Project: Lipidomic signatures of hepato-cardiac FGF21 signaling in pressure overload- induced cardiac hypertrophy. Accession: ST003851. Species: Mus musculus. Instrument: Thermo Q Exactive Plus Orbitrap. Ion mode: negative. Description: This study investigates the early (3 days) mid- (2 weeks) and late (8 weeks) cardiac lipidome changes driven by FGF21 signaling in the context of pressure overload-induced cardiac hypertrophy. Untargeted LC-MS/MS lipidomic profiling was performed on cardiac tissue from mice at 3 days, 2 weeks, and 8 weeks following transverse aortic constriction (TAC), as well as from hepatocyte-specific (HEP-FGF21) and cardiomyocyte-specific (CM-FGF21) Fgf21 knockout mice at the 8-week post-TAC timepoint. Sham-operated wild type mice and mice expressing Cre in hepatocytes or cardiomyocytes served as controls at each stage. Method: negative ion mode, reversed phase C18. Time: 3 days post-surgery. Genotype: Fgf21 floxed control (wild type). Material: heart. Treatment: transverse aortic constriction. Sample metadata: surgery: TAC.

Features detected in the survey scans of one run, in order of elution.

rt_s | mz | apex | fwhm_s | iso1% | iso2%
556 | 433.0119 | 9.7e4 | 23 | - | -
556 | 533.0427 | 8.8e4 | 40 | - | -
556 | 519.0270 | 8.5e4 | 47 | - | -
556 | 230.9881 | 8.3e4 | 6 | - | -
556 | 865.6161 | 6.4e4 | 8 | - | -
556 | 391.0030 | 6.3e4 | 9 | - | -
556 | 549.0179 | 6.3e4 | 15 | - | -
556 | 603.0476 | 6.2e4 | 9 | - | -
557 | 1087.7399 | 1.7e5 | 8 | 71 | -
557 | 229.0089 | 1.0e5 | 40 | - | -
557 | 171.0188 | 8.4e4 | 36 | - | -
557 | 629.0257 | 7.4e4 | 18 | - | -
557 | 535.0222 | 7.1e4 | 13 | - | -
557 | 367.0042 | 6.6e4 | 29 | - | -
557 | 447.0279 | 8.4e4 | 27 | - | -
558 | 297.1628 | 7.1e4 | 14 | - | -
559 | 356.9997 | 8.8e4 | 33 | - | -
559 | 864.6136 | 7.8e4 | 11 | - | -
559 | 284.9973 | 7.0e4 | 8 | - | -
559 | 539.0353 | 6.8e4 | 14 | - | -
559 | 605.0440 | 6.3e4 | 35 | - | -
559 | 860.4550 | 3.0e5 | 11 | 67 | 23
559 | 838.5965 | 1.6e5 | 17 | 64 | -
559 | 152.9956 | 1.1e5 | 20 | - | -
559 | 212.9101 | 7.2e4 | 14 | - | -
559 | 393.0203 | 6.8e4 | 16 | - | -
559 | 331.0226 | 6.4e4 | 19 | - | -
559 | 922.5806 | 6.4e4 | 3 | - | -
560 | 863.5656 | 3.4e5 | 15 | 47 | -
560 | 1003.5224 | 1.9e5 | 10 | - | -
560 | 413.0257 | 9.9e4 | 20 | - | -
560 | 445.0320 | 9.2e4 | 10 | - | -
560 | 371.0154 | 8.8e4 | 36 | - | -
560 | 467.0143 | 7.8e4 | 38 | - | -
560 | 577.0319 | 7.0e4 | 41 | - | -
560 | 389.0071 | 7.0e4 | 7 | - | -
560 | 565.0124 | 6.9e4 | 7 | - | -
561 | 838.5606 | 2.6e5 | 29 | - | -
561 | 824.4544 | 1.7e5 | 8 | - | -
561 | 968.5694 | 1.6e5 | 8 | 33 | -
561 | 415.0216 | 1.2e5 | 7 | - | -
561 | 1002.5235 | 9.6e4 | 12 | - | -
561 | 589.0320 | 7.8e4 | 31 | - | -
561 | 339.2004 | 7.6e4 | 32 | - | -
561 | 220.9837 | 7.1e4 | 37 | - | -
561 | 591.0476 | 6.5e4 | 9 | - | -
561 | 503.0157 | 6.4e4 | 25 | - | -
562 | 561.0373 | 9.8e4 | 13 | - | -
562 | 230.9879 | 9.5e4 | 3 | - | -
562 | 473.2830 | 8.5e4 | 41 | - | -
562 | 541.0510 | 8.4e4 | 11 | - | -
562 | 477.0378 | 8.3e4 | 7 | - | -
562 | 603.0104 | 7.7e4 | 5 | - | -
562 | 358.9960 | 6.4e4 | 6 | - | -
562 | 787.5501 | 1.3e5 | 6 | - | -
562 | 319.0025 | 1.2e5 | 4 | - | -
562 | 363.0292 | 8.0e4 | 13 | - | -
562 | 411.0103 | 7.2e4 | 6 | - | -
562 | 266.9900 | 7.1e4 | 12 | - | -
562 | 725.0446 | 6.9e4 | 12 | - | -
562 | 171.0063 | 6.5e4 | 13 | - | -
563 | 767.5437 | 1.6e5 | 11 | 48 | -
563 | 862.5972 | 1.1e5 | 8 | - | -
563 | 643.0411 | 9.6e4 | 9 | - | -
563 | 298.9962 | 8.0e4 | 36 | - | -
563 | 693.0380 | 7.6e4 | 40 | - | -
563 | 575.0164 | 6.6e4 | 5 | - | -
563 | 795.5733 | 2.6e5 | 9 | - | -
563 | 839.5638 | 1.6e5 | 23 | - | -
563 | 844.5646 | 9.6e4 | 8 | 81 | -
563 | 619.0420 | 7.8e4 | 10 | - | -
563 | 248.9991 | 7.4e4 | 33 | - | -
564 | 527.0350 | 1.2e5 | 11 | - | -
564 | 349.0131 | 1.0e5 | 6 | - | -
565 | 794.5709 | 2.8e5 | 11 | - | -
565 | 655.0415 | 7.4e4 | 7 | - | -
565 | 202.9963 | 6.8e4 | 11 | - | -
565 | 617.0253 | 6.7e4 | 14 | - | -
565 | 651.0289 | 6.4e4 | 19 | - | -
565 | 726.5358 | 2.2e5 | 14 | - | -
565 | 808.5510 | 1.2e5 | 7 | - | -
565 | 152.9956 | 1.0e5 | 5 | - | -
565 | 221.0035 | 8.3e4 | 21 | - | -
565 | 473.0264 | 8.0e4 | 8 | - | -
565 | 669.0403 | 7.3e4 | 5 | - | -
565 | 665.0439 | 6.4e4 | 44 | - | -
566 | 777.5662 | 1.1e5 | 11 | - | -
566 | 235.0030 | 8.0e4 | 10 | - | -
566 | 661.0696 | 6.4e4 | 4 | - | -
566 | 936.4322 | 2.1e5 | 16 | - | -
566 | 334.9975 | 9.8e4 | 11 | - | -
566 | 651.0481 | 8.5e4 | 4 | - | -
566 | 627.0290 | 7.7e4 | 10 | - | -
566 | 385.0313 | 6.8e4 | 29 | - | -
566 | 171.0188 | 6.7e4 | 3 | - | -
567 | 431.0163 | 1.2e5 | 9 | - | -
567 | 285.0005 | 1.1e5 | 14 | - | -
567 | 597.0184 | 8.9e4 | 5 | - | -
567 | 675.0471 | 7.8e4 | 45 | - | -
567 | 268.9857 | 6.8e4 | 42 | - | -
